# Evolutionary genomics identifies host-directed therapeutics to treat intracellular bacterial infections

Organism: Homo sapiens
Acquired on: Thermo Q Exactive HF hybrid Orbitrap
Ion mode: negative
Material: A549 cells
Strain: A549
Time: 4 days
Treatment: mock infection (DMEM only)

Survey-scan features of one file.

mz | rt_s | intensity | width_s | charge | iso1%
744.6219 | 438 | 2.7e5 | 5 | - | -
732.5446 | 438 | 2.7e5 | 5 | 1 | 53
748.3677 | 438 | 2.4e5 | 5 | - | -
1180.7955 | 438 | 2.4e5 | 5 | 1 | 85
938.6570 | 438 | 2.1e5 | 3 | - | -
825.6654 | 438 | 1.5e6 | 6 | - | -
966.6882 | 438 | 7.7e5 | 4 | 1 | 54
863.6440 | 438 | 6.8e5 | 10 | 1 | 25
670.5558 | 438 | 6.5e5 | 4 | - | -
952.6679 | 438 | 4.8e5 | 4 | - | -
598.5173 | 438 | 3.2e5 | 13 | - | -
903.6434 | 438 | 3.1e5 | 7 | 1 | 47
908.6886 | 438 | 2.8e5 | 6 | - | -
690.6050 | 438 | 2.3e5 | 4 | - | -
962.6873 | 438 | 2.0e5 | 4 | 1 | 58
929.6602 | 438 | 1.9e5 | 4 | 1 | 92
912.6716 | 439 | 1.5e6 | 9 | 1 | 73
867.6699 | 439 | 4.3e5 | 6 | - | -
658.5123 | 439 | 3.3e5 | 8 | - | -
804.5928 | 439 | 7.4e5 | 5 | 1 | 49
955.7119 | 439 | 5.7e5 | 6 | 1 | 63
713.6061 | 439 | 4.0e5 | 5 | 1 | 49
715.5536 | 439 | 3.0e5 | 7 | - | -
684.5334 | 439 | 2.2e5 | 7 | - | -
655.5100 | 440 | 1.6e6 | 6 | - | -
927.6916 | 440 | 1.4e6 | 9 | 1 | 36
311.1688 | 440 | 1.2e6 | 9 | 1 | 18
527.4476 | 440 | 1.0e6 | 5 | 1 | 42
339.1999 | 440 | 6.8e5 | 10 | - | -
941.6960 | 440 | 5.1e5 | 5 | - | -
613.5533 | 440 | 4.7e5 | 4 | 1 | 31
611.5825 | 440 | 4.5e5 | 4 | - | -
626.5486 | 440 | 4.4e5 | 15 | - | -
671.5597 | 440 | 3.3e5 | 4 | 1 | 65
634.5788 | 440 | 3.1e5 | 5 | - | -
896.6815 | 440 | 3.1e5 | 9 | - | -
854.5938 | 440 | 2.9e5 | 8 | - | -
850.6703 | 440 | 2.8e5 | 7 | - | -
777.5941 | 440 | 2.5e5 | 10 | - | -
712.5558 | 440 | 2.5e5 | 8 | - | -
877.6842 | 440 | 2.4e5 | 6 | - | -
599.5250 | 440 | 1.9e5 | 9 | - | -
676.3935 | 440 | 1.9e5 | 9 | - | -
266.1513 | 440 | 1.9e5 | 9 | - | -
694.6017 | 440 | 5.1e5 | 5 | - | -
799.6652 | 440 | 4.5e5 | 5 | - | -
826.6683 | 440 | 4.4e5 | 8 | - | -
367.2441 | 440 | 3.2e5 | 11 | - | -
744.5885 | 440 | 2.1e5 | 10 | - | -
397.2263 | 440 | 1.9e5 | 12 | - | -
717.5687 | 441 | 3.3e5 | 5 | 1 | 59
671.5269 | 441 | 3.2e5 | 6 | 1 | 42
866.3400 | 441 | 2.9e5 | 6 | - | -
915.6824 | 441 | 2.8e5 | 6 | 1 | 57
754.3656 | 441 | 2.0e5 | 5 | - | -
742.3341 | 441 | 1.1e6 | 4 | 1 | 39
695.5970 | 441 | 7.7e5 | 5 | 1 | 45
685.5423 | 441 | 7.3e5 | 5 | - | -
1007.7338 | 441 | 5.0e5 | 8 | - | -
309.1736 | 441 | 4.9e5 | 11 | - | -
882.6648 | 441 | 4.0e5 | 5 | - | -
909.6755 | 441 | 3.3e5 | 9 | - | -
675.3913 | 441 | 2.6e5 | 16 | - | -
929.6971 | 441 | 2.1e5 | 5 | - | -
674.4859 | 441 | 2.0e5 | 9 | - | -
808.6667 | 441 | 1.7e6 | 4 | 1 | 58
851.6745 | 441 | 1.5e6 | 4 | 1 | 57
742.5769 | 441 | 1.4e6 | 8 | 1 | 48
265.1480 | 441 | 1.3e6 | 9 | - | -
654.5619 | 441 | 1.2e6 | 4 | - | -
628.5453 | 441 | 9.0e5 | 5 | 1 | 45
950.6929 | 441 | 8.3e5 | 6 | - | -
661.5916 | 441 | 6.3e5 | 6 | 1 | 51
936.6757 | 441 | 5.5e5 | 6 | 1 | 57
807.6120 | 441 | 4.8e5 | 11 | - | -
635.5756 | 441 | 4.1e5 | 6 | - | -
618.5836 | 441 | 4.0e5 | 4 | - | -
899.7137 | 441 | 3.6e5 | 4 | 1 | 34
645.4508 | 441 | 2.9e5 | 5 | - | -
693.6241 | 441 | 2.7e5 | 4 | - | -
773.6532 | 441 | 2.6e5 | 4 | - | -
1587.2761 | 441 | 2.4e5 | 5 | 1 | 81
1595.2795 | 441 | 2.3e5 | 5 | 1 | 99
699.4980 | 441 | 2.3e5 | 9 | - | -
800.6696 | 441 | 2.2e5 | 4 | - | -
633.3442 | 441 | 2.0e5 | 11 | - | -
923.6654 | 441 | 2.0e5 | 7 | - | -
638.5739 | 442 | 1.1e6 | 5 | 1 | 53
753.3660 | 442 | 7.5e5 | 4 | - | -
749.3639 | 442 | 6.2e5 | 4 | 1 | 28
326.1876 | 442 | 3.3e5 | 7 | - | -
892.7003 | 442 | 3.0e5 | 4 | 1 | 82
768.5928 | 442 | 7.8e5 | 7 | 1 | 46
952.7038 | 442 | 6.3e5 | 6 | - | -
782.6519 | 442 | 5.8e5 | 6 | 1 | 54
938.6877 | 442 | 5.4e5 | 6 | - | -
792.5934 | 442 | 4.0e5 | 4 | - | -
1008.7381 | 442 | 3.9e5 | 5 | 1 | 38
1582.2596 | 442 | 3.3e5 | 6 | 1 | 136
592.5681 | 442 | 3.1e5 | 4 | - | -
